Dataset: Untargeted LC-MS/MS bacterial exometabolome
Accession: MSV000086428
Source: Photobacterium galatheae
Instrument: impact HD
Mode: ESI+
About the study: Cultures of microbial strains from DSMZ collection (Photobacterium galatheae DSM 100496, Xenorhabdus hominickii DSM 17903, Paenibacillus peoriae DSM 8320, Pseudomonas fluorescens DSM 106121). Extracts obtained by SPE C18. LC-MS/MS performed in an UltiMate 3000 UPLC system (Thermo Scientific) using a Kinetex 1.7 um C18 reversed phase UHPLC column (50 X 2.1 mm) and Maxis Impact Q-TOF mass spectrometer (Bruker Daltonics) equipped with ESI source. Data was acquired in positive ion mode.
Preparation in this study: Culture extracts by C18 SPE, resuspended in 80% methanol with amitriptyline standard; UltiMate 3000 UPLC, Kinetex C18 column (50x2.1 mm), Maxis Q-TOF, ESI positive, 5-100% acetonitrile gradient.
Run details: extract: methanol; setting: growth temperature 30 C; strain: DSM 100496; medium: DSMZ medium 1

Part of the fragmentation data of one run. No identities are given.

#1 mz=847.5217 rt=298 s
86.048 1
189.057 1
215.114 1
228.960 1
245.166 2
272.111 2
282.224 2
283.228 2
310.222 4
311.226 3
393.262 2
403.206 2
453.314 1
498.300 1
534.306 2
677.432 1
734.433 7
735.430 2
808.526 1
826.544 1
830.512 1
847.520 100

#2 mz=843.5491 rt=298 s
86.050 43
171.049 38
215.116 48
245.165 48
254.095 32
272.107 83
282.225 100
302.153 35
310.221 98
346.221 45
393.264 85
394.273 43
411.278 35
433.260 44
462.291 38
480.299 58
534.306 82
563.342 80
581.354 57
694.437 34
734.434 45
825.544 34

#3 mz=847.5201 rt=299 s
86.051 5
245.161 5
272.101 8
284.241 3
302.156 3
310.221 3
312.242 4
346.220 4
385.207 4
395.284 3
397.237 3
413.292 6
433.248 4
498.287 4
534.311 9
565.358 5
583.374 5
714.469 4
734.437 5
736.458 4
737.457 4
847.522 100

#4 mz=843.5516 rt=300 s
215.113 30
245.167 54
254.091 28
272.106 44
284.243 74
310.223 31
312.238 100
324.240 29
346.221 41
385.200 32
393.265 29
397.238 33
403.209 27
413.295 45
433.257 58
482.321 30
534.310 70
565.355 48
583.366 56
584.371 29
696.459 30
827.552 29

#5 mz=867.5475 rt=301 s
609.365 4
610.366 2
635.306 2
647.303 1
651.312 1
665.321 1
709.342 1
710.350 1
711.390 1
754.457 5
755.462 3
756.466 1
797.479 2
798.478 1
809.474 1
821.469 1
823.533 1
827.495 7
828.492 2
841.511 1
865.517 8
867.548 100

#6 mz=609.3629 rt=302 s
338.191 1
379.225 1
425.234 4
426.236 1
450.266 1
478.262 1
495.290 1
496.274 18
497.277 5
498.279 1
511.248 1
609.362 100

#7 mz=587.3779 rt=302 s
86.049 15
120.041 39
157.101 14
185.100 16
203.113 9
244.148 40
245.152 8
259.161 20
262.160 54
263.164 10
272.146 28
287.158 17
290.158 100
291.161 20
305.170 8
375.254 11
403.250 58
404.254 16
446.295 24
474.291 24
475.296 8
559.384 12

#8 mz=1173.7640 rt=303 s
185.100 6
203.113 3
244.148 3
262.161 3
272.146 9
290.158 19
291.161 3
298.196 3
316.208 12
385.238 7
403.250 46
404.254 11
446.295 10
456.281 5
474.291 90
475.295 23
476.297 4
559.384 24
560.387 9
587.380 100
588.383 35
589.385 7

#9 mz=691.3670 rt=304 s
364.149 100
365.152 21
366.154 3
368.183 29
369.187 7
464.244 4
468.277 65
469.281 20
470.286 3
496.273 3
531.252 3
533.231 27
534.233 7
549.487 3
609.362 51
610.365 16
611.370 2
631.345 66
632.347 28
633.352 5

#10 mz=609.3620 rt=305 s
312.142 1
338.192 1
379.225 2
380.229 1
407.225 1
425.233 7
426.236 2
450.266 2
451.270 1
478.264 1
495.289 1
496.274 27
497.277 7
498.281 1
511.250 1
609.362 100

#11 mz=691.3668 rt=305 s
322.132 2
364.150 100
365.152 20
368.183 32
369.188 10
464.242 4
468.278 60
469.282 21
470.288 2
531.255 3
533.233 25
534.233 8
549.485 5
550.492 3
609.363 49
610.367 18
611.367 3
631.346 71
632.348 26
633.351 7

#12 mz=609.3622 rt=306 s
312.142 1
379.226 2
425.233 6
426.236 1
450.266 2
451.268 1
478.262 1
495.290 1
496.274 26
497.278 8
498.278 1
609.363 100

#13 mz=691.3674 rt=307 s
364.149 100
365.153 19
368.183 31
369.187 6
464.239 3
468.277 66
469.279 19
470.284 3
496.277 3
531.251 5
533.233 28
534.234 7
549.486 8
550.488 3
609.363 47
610.368 17
611.370 3
631.345 67
632.349 28
633.353 5

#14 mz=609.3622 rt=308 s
294.128 1
338.190 1
379.224 2
425.233 7
426.237 2
450.268 2
478.266 1
495.294 1
496.274 30
497.276 9
498.278 1
511.249 1
609.362 100

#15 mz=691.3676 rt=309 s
176.037 3
237.196 4
239.221 4
280.244 4
364.149 100
365.157 17
366.159 5
368.182 29
369.186 8
468.278 66
469.286 12
470.283 4
531.256 6
533.231 24
534.225 6
549.485 49
550.489 20
609.362 50
610.366 13
631.345 65
632.351 23
633.350 8

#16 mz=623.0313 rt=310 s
289.926 5
290.913 4
291.923 5
329.943 5
331.940 8
351.947 6
353.944 5
373.953 4
393.960 20
395.957 4
413.968 15
415.964 14
455.981 15
457.976 4
475.987 18
477.984 31
478.989 5
510.292 8
540.003 83
541.005 9
558.013 33
623.033 100

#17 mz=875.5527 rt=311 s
86.049 1
187.114 1
245.162 1
272.108 1
284.141 1
310.258 2
311.259 1
338.254 2
339.256 1
421.298 1
433.260 1
439.308 1
455.248 1
509.340 1
534.309 1
535.317 2
609.382 1
610.388 1
723.474 1
762.467 4
763.468 2
875.552 100

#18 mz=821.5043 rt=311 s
228.965 3
313.260 2
760.496 4
819.512 3
821.505 100

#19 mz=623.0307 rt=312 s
393.960 5
415.964 5
475.988 4
477.982 13
510.293 5
540.002 33
541.005 5
558.014 9
623.031 100

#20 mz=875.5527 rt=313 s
187.114 2
272.102 2
299.239 1
302.159 1
311.249 1
313.257 1
338.254 2
339.264 1
421.294 1
433.249 1
493.192 1
519.268 1
573.404 1
591.372 2
610.392 2
623.380 1
624.371 1
762.458 5
763.465 1
791.501 1
857.540 1
875.553 100

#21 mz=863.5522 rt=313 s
455.242 3
623.375 7
630.406 2
750.484 4
751.478 4
861.534 4
863.554 100

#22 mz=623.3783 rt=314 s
289.926 3
331.938 5
351.948 3
393.245 3
393.961 10
395.958 2
413.968 8
415.963 7
439.250 7
455.981 9
457.978 3
475.986 11
477.984 18
478.985 2
510.290 23
511.296 9
540.003 50
541.005 7
558.013 18
623.378 100

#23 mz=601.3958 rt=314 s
86.050 23
120.042 51
132.063 11
139.075 9
157.100 12
185.100 16
203.111 12
258.164 35
259.164 30
260.164 9
276.178 78
277.182 12
286.164 28
287.161 20
304.175 100
305.178 27
389.270 11
417.267 53
418.271 15
460.309 21
488.309 27
573.402 9

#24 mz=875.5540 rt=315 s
86.049 1
284.144 1
291.123 1
338.258 2
339.271 1
340.283 2
347.221 1
439.315 1
440.309 1
455.243 1
534.299 2
538.274 2
549.478 1
623.384 2
762.465 5
763.470 3
764.490 1
831.533 2
857.551 2
858.543 1
875.552 100

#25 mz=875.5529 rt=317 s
301.190 3
302.148 3
339.282 7
415.258 3
609.386 3
762.463 7
791.488 3
875.555 100

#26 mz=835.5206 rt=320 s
352.969 2
693.381 2
694.391 1
699.480 1
722.448 2
723.435 1
817.505 2
833.503 11
835.520 100

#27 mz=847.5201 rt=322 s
734.425 1
735.440 1
847.521 100

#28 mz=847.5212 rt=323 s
455.241 1
693.387 1
734.434 2
735.435 1
829.510 1
847.521 100

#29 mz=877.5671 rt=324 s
340.280 3
551.493 3
734.472 3
746.476 3
764.477 4
765.486 5
791.460 3
859.553 2
875.555 5
877.570 100

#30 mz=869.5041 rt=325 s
228.959 5
245.164 4
272.101 5
284.136 5
313.254 6
337.141 4
339.273 5
419.306 3
433.248 4
435.313 5
593.389 8
637.393 6
641.326 15
751.434 6
795.463 100
796.478 37
797.478 16
807.466 6
825.477 34
826.478 21
827.485 5
867.489 6

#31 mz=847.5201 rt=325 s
455.245 1
538.289 1
693.381 1
734.432 2
735.435 1
829.521 1
847.521 100

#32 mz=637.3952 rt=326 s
128.918 4
132.953 3
186.967 6
222.953 3
225.085 4
228.964 17
283.243 3
297.105 3
306.925 5
337.094 3
432.238 4
453.271 7
469.236 3
524.308 30
525.304 6
637.393 100

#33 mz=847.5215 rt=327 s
228.959 1
337.092 1
693.382 1
734.429 2
735.431 1
760.493 1
829.509 1
847.521 100

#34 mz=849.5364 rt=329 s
693.384 1
734.437 1
736.451 3
847.521 34
849.536 100

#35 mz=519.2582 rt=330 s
186.970 2
251.030 1
268.982 2
363.162 2
517.235 1
517.367 20
519.258 100

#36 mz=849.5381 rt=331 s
693.382 1
736.453 2
737.450 1
805.514 1
847.522 2
849.537 100

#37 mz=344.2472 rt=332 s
91.008 12
92.010 2
93.025 5
104.992 3
107.043 3
109.060 2
119.010 11
120.012 2
121.064 2
125.060 2
135.076 2
136.040 100
137.042 5
149.097 4
163.042 6

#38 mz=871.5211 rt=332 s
228.963 5
294.014 5
326.283 10
339.276 7
368.171 6
385.196 6
389.151 5
415.178 4
437.327 5
575.499 4
641.327 14
722.980 4
792.488 7
797.485 100
798.482 29
799.500 7
810.511 5
827.494 39
828.506 10
829.505 10

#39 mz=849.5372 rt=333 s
455.240 1
519.254 1
520.260 1
575.508 1
693.382 1
736.450 2
791.493 1
806.520 1
831.530 1
847.521 3
849.537 100

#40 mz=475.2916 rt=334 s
104.951 3
147.083 2
174.984 6
186.968 3
228.959 2
251.026 69
252.029 7
269.040 3
307.094 100
308.100 21
363.161 92
364.165 19
365.162 3
381.177 4
419.226 7
420.224 2
473.338 25

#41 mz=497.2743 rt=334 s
104.949 2
176.034 3
186.967 5
268.981 5
309.105 5
351.198 2
385.146 5
441.206 26
442.215 7
497.276 100

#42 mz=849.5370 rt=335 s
198.947 1
228.960 1
231.940 1
498.284 1
519.256 8
520.267 2
521.269 1
683.274 2
736.449 2
763.437 1
788.534 1
791.488 1
847.520 3
849.537 100

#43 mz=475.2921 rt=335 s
251.026 76
252.030 12
269.036 3
307.094 100
308.098 23
309.099 2
363.160 91
364.164 24
365.162 2
419.227 6
420.233 2
473.340 7

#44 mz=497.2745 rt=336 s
104.948 3
123.003 1
128.915 1
235.029 1
264.963 1
268.973 1
269.114 1
309.107 2
365.173 1
385.140 2
441.209 27
442.214 10
443.214 1
497.275 100

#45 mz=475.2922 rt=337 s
147.082 3
251.026 86
252.028 12
307.093 100
308.097 18
363.160 81
364.164 19
419.225 8
473.336 4

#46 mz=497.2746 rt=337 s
104.949 5
128.915 2
175.007 2
186.969 2
195.071 2
331.005 1
365.163 2
385.141 1
441.211 25
442.215 7
497.276 100

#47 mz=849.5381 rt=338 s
268.982 7
299.242 6
310.258 9
338.249 6
421.306 5
455.244 5
498.288 5
519.255 26
520.266 6
521.261 5
577.502 4
683.269 6
722.469 4
736.475 4
791.492 7
817.541 4
847.501 5
849.537 100

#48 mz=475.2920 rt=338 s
104.948 2
228.958 4
251.026 87
252.029 11
253.033 4
269.039 3
307.094 96
308.098 21
325.107 2
363.161 100
364.162 30
365.172 4
419.227 9
473.342 4

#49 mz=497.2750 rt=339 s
104.947 4
123.000 3
128.918 7
186.969 5
385.146 4
441.160 3
441.211 26
442.215 7
495.239 4
497.275 100

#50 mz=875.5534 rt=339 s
197.105 1
313.258 1
328.914 1
455.239 1
519.257 2
585.390 1
762.472 2
763.486 1
764.476 1
791.486 2
831.532 1
858.538 1
875.551 100

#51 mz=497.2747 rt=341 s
104.946 6
128.915 7
132.952 4
142.973 4
175.001 6
186.971 10
195.067 4
337.151 4
441.211 28
497.275 100

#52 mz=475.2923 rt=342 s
80.899 4
104.950 4
128.916 8
186.962 3
228.960 6
251.026 100
252.029 14
307.093 100
308.098 16
363.162 82
364.162 22
419.226 14
420.234 4
473.329 5

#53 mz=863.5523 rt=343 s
228.958 3
341.006 2
519.255 4
750.463 3
861.533 6
863.552 100

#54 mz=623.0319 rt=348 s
115.046 6
228.960 4
289.929 5
331.940 10
351.946 4
393.961 16
395.955 4
413.965 12
415.963 11
455.977 8
457.978 6
475.989 20
477.984 30
540.002 79
541.006 7
558.014 25
559.017 5
623.032 100

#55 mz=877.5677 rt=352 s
455.252 1
734.479 1
764.484 1
765.487 1
791.504 1
859.560 1
875.535 1
877.568 100

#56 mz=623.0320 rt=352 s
115.045 6
289.924 6
291.924 5
331.940 8
351.948 5
353.944 7
393.959 15
413.970 9
415.965 10
455.982 15
457.973 5
475.987 18
477.984 31
478.988 4
493.997 4
540.003 85
541.006 9
558.015 29
623.031 100

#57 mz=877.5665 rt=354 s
164.894 1
262.032 1
299.181 1
306.021 2
307.026 1
455.243 1
513.953 1
519.245 1
735.461 1
764.493 2
791.483 1
793.499 1
794.503 1
874.540 1
875.557 1
877.569 100

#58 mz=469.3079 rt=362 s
104.948 6
128.913 6
184.860 17
186.968 8
222.939 6
309.147 7
451.247 6
469.308 100

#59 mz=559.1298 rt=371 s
137.021 5
167.022 5
184.859 9
223.037 5
224.042 11
225.037 9
228.960 25
251.098 6
266.872 9
287.989 6
299.044 18
301.043 18
301.191 16
302.201 8
337.094 5
355.054 7
357.056 19
358.056 14
359.062 6
519.252 9
557.424 5
559.130 100

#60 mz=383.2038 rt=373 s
80.899 4
134.966 4
184.860 15
223.072 4
301.195 100
302.199 20
303.206 4
324.313 4

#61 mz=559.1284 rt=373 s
184.859 22
185.859 5
223.040 10
224.044 8
225.019 17
225.040 15
226.020 6
227.021 9
228.963 15
285.998 10
286.992 13
299.045 8
300.047 10
301.043 14
301.195 57
302.046 7
302.205 12
356.068 6
357.055 22
359.058 6
557.422 7
559.129 100

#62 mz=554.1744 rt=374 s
72.996 13
184.861 18
223.040 100
224.040 21
225.019 41
226.019 13
227.016 11
284.992 62
285.994 11
299.046 89
300.041 20
301.044 18
301.196 28
355.059 97
356.056 57
357.057 23
363.166 12
371.092 15
373.075 14
550.627 19
551.632 78
552.629 12

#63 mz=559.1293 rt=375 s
128.915 7
184.860 23
186.967 5
223.039 9
225.038 8
227.011 7
228.963 16
242.822 5
284.997 5
286.986 5
299.043 6
300.045 8
301.051 11
301.196 16
327.213 9
357.055 10
361.022 7
519.260 8
557.419 5
559.129 100
